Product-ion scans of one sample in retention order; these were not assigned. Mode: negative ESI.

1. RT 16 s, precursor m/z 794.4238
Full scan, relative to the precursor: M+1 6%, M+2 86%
65.0249, 8; 76.1036, 9; 92.9265, 100; 94.9236, 51; 116.9104, 10; 150.8856, 23; 152.8827, 21; 170.0213, 11; 208.8449, 23; 210.8424, 37; 256.8493, 11; 266.8047, 51; 268.8011, 83; 270.7978, 51; 326.7603, 29; 328.7567, 18; 442.6793, 18; 444.6778, 11; 646.7905, 11

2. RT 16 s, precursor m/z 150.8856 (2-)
92.9266, 100

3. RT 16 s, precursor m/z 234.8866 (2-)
92.9266, 52; 94.9237, 100

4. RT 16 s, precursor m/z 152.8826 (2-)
92.9266, 50; 94.9236, 100

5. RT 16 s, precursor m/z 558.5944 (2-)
52.6173, 5; 92.9265, 100; 94.9235, 36; 96.1506, 6; 96.1583, 6; 96.9206, 6; 103.7413, 5; 150.8862, 36; 152.8827, 13; 184.6643, 6; 208.8448, 27; 210.8424, 19; 266.8040, 44; 268.8004, 51; 354.0161, 6; 472.4861, 6; 577.7682, 6

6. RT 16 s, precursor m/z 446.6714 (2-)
59.0123, 8; 92.9267, 57; 94.9236, 60; 96.9207, 13; 116.9712, 18; 118.9683, 100; 141.0156, 11; 152.8824, 14; 154.8795, 7; 200.8889, 17; 200.9716, 5; 210.8419, 11; 212.8386, 6; 244.3374, 4; 270.7977, 8

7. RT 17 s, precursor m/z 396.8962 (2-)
92.9266, 100; 116.9712, 6; 150.8855, 6; 232.8894, 5

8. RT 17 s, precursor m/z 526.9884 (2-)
92.9265, 16; 94.9237, 13; 116.9712, 100; 141.0157, 16; 152.8827, 6; 198.8915, 12; 198.9749, 7; 280.8964, 9

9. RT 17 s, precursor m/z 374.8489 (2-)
92.9266, 91; 94.9236, 100; 116.9707, 4; 150.8855, 4; 152.8828, 21; 210.8414, 16

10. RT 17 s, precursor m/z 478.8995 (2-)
92.9266, 100; 116.9708, 10; 150.8855, 6; 198.8918, 4; 232.8897, 6; 256.8508, 4

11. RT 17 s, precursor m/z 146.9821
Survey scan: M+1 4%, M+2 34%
89.0230, 100

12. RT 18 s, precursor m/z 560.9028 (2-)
92.9266, 100; 94.9235, 11; 116.9713, 15; 150.8855, 8; 152.8830, 5; 198.8913, 8; 232.8903, 11; 256.8504, 11; 268.8006, 9; 314.8108, 6

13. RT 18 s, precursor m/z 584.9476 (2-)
92.9266, 100; 94.9238, 7; 116.9711, 46; 174.9315, 4; 198.8920, 14; 256.8510, 11; 256.9345, 10; 268.8017, 4; 280.8954, 5

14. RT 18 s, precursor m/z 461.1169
67.9968, 5; 89.0413, 48; 92.9266, 100; 94.9236, 19; 116.9710, 63; 174.9307, 8; 198.8913, 13; 214.9231, 7; 248.8808, 5; 281.0168, 19; 339.0043, 10; 371.0663, 56

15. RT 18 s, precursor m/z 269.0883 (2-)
89.0230, 26; 92.9266, 100; 94.9237, 64; 150.8854, 7; 152.8826, 10

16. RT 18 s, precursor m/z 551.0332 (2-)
59.0124, 31; 92.9265, 10; 94.9237, 7; 116.9709, 9; 141.0157, 100; 222.9361, 23; 223.0202, 6; 304.9396, 11

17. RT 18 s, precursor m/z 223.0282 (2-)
59.0124, 100; 141.0158, 30; 223.0279, 16

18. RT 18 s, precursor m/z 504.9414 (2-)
92.9266, 22; 94.9237, 100; 116.9712, 21; 118.9684, 26; 176.9275, 5; 200.8887, 11; 258.8485, 13; 258.9305, 4; 471.6864, 4

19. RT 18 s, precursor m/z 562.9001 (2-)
92.9266, 73; 94.9237, 100; 116.9712, 13; 118.9686, 5; 152.8827, 14; 158.8457, 4; 176.9282, 6; 198.8920, 6; 200.8889, 6; 214.9431, 4; 234.8860, 14; 256.8506, 5; 258.8475, 18; 259.6648, 4; 316.8081, 5; 416.7442, 4

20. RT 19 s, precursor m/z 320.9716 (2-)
59.0123, 12; 92.9266, 9; 96.9207, 11; 116.9712, 100; 141.0157, 8

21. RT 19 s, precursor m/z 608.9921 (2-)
92.9265, 16; 94.9237, 6; 116.9711, 100; 141.0157, 21; 198.8917, 18; 198.9754, 6; 222.9361, 7; 280.8949, 22; 280.9790, 7; 304.9404, 7; 362.9001, 5

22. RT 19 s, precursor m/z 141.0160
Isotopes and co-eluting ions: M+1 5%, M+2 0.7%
59.0124, 100

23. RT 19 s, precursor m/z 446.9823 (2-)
59.0124, 7; 92.9264, 13; 94.9237, 12; 116.9710, 7; 118.9682, 100; 141.0160, 10; 200.8884, 17; 282.8930, 5

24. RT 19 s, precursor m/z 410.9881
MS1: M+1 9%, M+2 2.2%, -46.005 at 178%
59.0124, 46; 92.9267, 4; 94.9239, 6; 141.0158, 87; 182.9873, 5; 204.9723, 4; 218.2203, 5; 231.7760, 4; 237.7588, 4; 246.9810, 100; 376.1080, 4

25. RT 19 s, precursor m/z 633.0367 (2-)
59.0123, 24; 92.9267, 5; 116.9712, 8; 141.0158, 100; 222.9362, 33; 223.0198, 10; 246.9805, 5; 304.9400, 21; 305.0235, 6

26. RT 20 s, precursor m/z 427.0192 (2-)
59.0124, 40; 141.0158, 100

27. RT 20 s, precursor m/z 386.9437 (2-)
59.0124, 54; 116.9712, 7; 141.0158, 100; 222.9364, 8

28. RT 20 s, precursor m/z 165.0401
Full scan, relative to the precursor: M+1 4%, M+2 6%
74.9893, 5; 92.9999, 8; 149.0085, 100; 165.0399, 15

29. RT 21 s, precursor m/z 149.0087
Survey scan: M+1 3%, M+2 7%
59.0122, 5; 65.0129, 4; 71.0123, 2; 74.9893, 5; 89.0230, 25; 92.9999, 6; 107.0363, 15; 108.0441, 3; 134.0236, 4; 146.0467, 2; 149.0084, 100

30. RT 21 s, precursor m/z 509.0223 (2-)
59.0123, 28; 116.9712, 8; 141.0158, 100; 222.9365, 10; 223.0198, 6; 246.9819, 5

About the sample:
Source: Homo sapiens
Acquired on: Thermo Scientific Q Exactive Orbitrap
Preparation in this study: 40 µL CSF extracted with cold MeOH:MeCN:H2O (5:3:2), shaken, centrifuged; supernatant analysed by UHPLC-MS on Q Exactive or Exploris 120, positive and negative modes, metabolomics, lipidomics and oxylipin panels.
This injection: clinical group: secondary progressive multiple sclerosis; time: run-in end (before transplantation); method: lipidomics negative mode; material: cerebrospinal fluid; treatment: intracerebroventricular transplantation of allogeneic neural stem cells
Project: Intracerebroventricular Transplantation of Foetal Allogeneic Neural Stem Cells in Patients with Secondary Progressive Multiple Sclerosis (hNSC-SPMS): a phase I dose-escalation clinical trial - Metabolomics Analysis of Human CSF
